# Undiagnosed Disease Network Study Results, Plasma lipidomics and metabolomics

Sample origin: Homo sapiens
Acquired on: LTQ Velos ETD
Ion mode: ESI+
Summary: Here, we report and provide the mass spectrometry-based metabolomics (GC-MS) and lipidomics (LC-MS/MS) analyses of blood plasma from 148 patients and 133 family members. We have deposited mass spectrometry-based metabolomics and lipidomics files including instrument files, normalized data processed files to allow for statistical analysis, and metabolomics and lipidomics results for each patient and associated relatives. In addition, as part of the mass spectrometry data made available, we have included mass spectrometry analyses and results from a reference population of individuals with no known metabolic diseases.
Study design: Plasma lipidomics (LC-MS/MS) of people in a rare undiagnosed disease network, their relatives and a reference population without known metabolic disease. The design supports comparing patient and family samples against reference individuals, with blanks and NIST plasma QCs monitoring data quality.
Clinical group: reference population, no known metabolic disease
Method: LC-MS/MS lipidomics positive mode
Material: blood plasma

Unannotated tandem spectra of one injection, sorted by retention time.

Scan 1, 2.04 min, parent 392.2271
mz | I
:-: | :-:
97.061 | 20.7
99.052 | 28.7
101.090 | 7.5
109.120 | 8.3
111.031 | 18.1
113.091 | 31.0
115.024 | 15.1
123.157 | 11.4
127.111 | 8.9
149.041 | 8.9
157.000 | 24.4
171.140 | 9.7
262.241 | 11.9
332.285 | 11.2
356.441 | 12.1
357.166 | 24.6
374.243 | 62.9
375.123 | 100.0

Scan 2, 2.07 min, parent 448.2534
mz | I
:-: | :-:
97.103 | 14.8
99.125 | 15.3
109.095 | 9.2
111.152 | 8.9
113.032 | 10.6
115.054 | 12.7
123.067 | 12.7
141.060 | 10.1
157.135 | 14.6
169.058 | 22.5
187.125 | 7.8
204.205 | 12.0
318.287 | 29.7
371.080 | 14.0
397.219 | 8.4
413.219 | 30.8
430.336 | 24.0
431.220 | 100.0

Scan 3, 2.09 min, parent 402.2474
mz | I
:-: | :-:
123.156 | 5.8
271.130 | 10.4
283.321 | 18.2
305.118 | 10.7
315.194 | 6.4
326.304 | 14.5
327.203 | 5.5
329.202 | 17.8
343.171 | 15.7
345.247 | 10.5
357.321 | 10.6
358.284 | 7.2
359.215 | 7.3
361.254 | 5.9
367.342 | 9.2
368.283 | 13.4
385.200 | 100.0
386.268 | 71.0

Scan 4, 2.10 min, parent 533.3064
mz | I
:-: | :-:
123.099 | 10.9
343.101 | 14.0
403.309 | 38.5
413.251 | 12.2
433.327 | 10.3
435.192 | 24.0
445.341 | 15.3
457.341 | 10.6
473.364 | 22.1
475.240 | 18.8
487.430 | 11.6
497.412 | 14.6
498.328 | 33.0
514.596 | 18.1
515.315 | 88.9
516.264 | 69.2
521.925 | 19.3
524.846 | 100.0

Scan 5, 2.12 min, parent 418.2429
mz | I
:-: | :-:
127.112 | 5.2
275.237 | 7.9
289.211 | 6.0
293.334 | 6.9
319.288 | 6.7
331.370 | 6.5
342.283 | 7.2
345.034 | 5.6
359.252 | 23.4
361.275 | 11.6
363.252 | 6.3
365.437 | 5.5
373.271 | 13.2
375.397 | 5.3
383.352 | 12.8
384.318 | 9.5
401.284 | 100.0
402.263 | 40.2

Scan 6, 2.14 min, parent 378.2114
mz | I
:-: | :-:
99.054 | 70.0
113.062 | 36.3
115.092 | 61.1
123.094 | 33.9
131.122 | 17.2
137.021 | 15.4
141.130 | 33.8
142.164 | 16.7
157.058 | 55.3
159.146 | 16.9
248.270 | 36.1
290.268 | 16.6
315.191 | 15.2
333.028 | 17.6
342.292 | 14.3
343.280 | 23.7
360.280 | 85.7
361.188 | 100.0

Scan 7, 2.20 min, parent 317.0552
mz | I
:-: | :-:
113.139 | 4.0
171.129 | 5.1
187.228 | 4.0
203.119 | 4.9
207.242 | 4.7
217.184 | 4.4
239.143 | 6.8
240.211 | 6.5
253.206 | 5.4
256.721 | 6.1
259.184 | 4.8
271.036 | 68.0
273.115 | 4.5
275.255 | 4.4
281.317 | 7.7
289.192 | 36.3
299.141 | 100.0
300.138 | 35.6

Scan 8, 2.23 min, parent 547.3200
mz | I
:-: | :-:
327.195 | 7.9
417.310 | 43.5
449.117 | 9.7
459.307 | 15.3
470.444 | 9.3
471.352 | 11.4
484.337 | 7.2
487.342 | 12.4
489.386 | 13.2
500.893 | 11.4
503.340 | 17.0
511.441 | 12.1
512.351 | 26.7
515.359 | 9.6
528.715 | 24.2
529.480 | 100.0
530.344 | 56.1
538.739 | 35.0

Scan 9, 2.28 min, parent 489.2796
mz | I
:-: | :-:
359.267 | 7.2
401.228 | 5.3
429.295 | 4.4
431.276 | 7.2
443.210 | 4.2
445.343 | 4.6
453.351 | 4.9
454.318 | 5.3
471.303 | 35.3
472.345 | 24.5
480.742 | 100.0
489.285 | 52.6

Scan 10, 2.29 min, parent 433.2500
mz | I
:-: | :-:
123.030 | 5.1
303.221 | 4.5
321.016 | 4.3
342.256 | 10.6
343.309 | 16.8
370.226 | 5.1
373.298 | 5.5
375.272 | 5.6
387.249 | 8.9
388.332 | 5.1
389.402 | 6.2
397.278 | 7.5
398.296 | 9.3
401.319 | 7.8
414.369 | 5.3
415.336 | 59.0
416.280 | 100.0

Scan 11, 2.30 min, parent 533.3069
mz | I
:-: | :-:
403.179 | 8.9
445.302 | 6.2
473.252 | 6.7
475.275 | 4.6
497.380 | 4.7
498.321 | 7.8
514.406 | 5.1
515.335 | 29.5
516.283 | 21.5
524.831 | 100.0
533.303 | 54.9

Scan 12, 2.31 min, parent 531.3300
mz | I
:-: | :-:
181.130 | 12.5
211.179 | 15.0
255.178 | 15.2
313.245 | 15.7
341.320 | 14.0
399.161 | 17.8
401.233 | 51.1
443.413 | 21.3
471.364 | 29.9
473.295 | 31.7
485.413 | 17.5
487.374 | 12.5
495.369 | 15.0
496.367 | 31.2
499.207 | 23.6
512.768 | 22.7
513.391 | 100.0
514.279 | 87.7
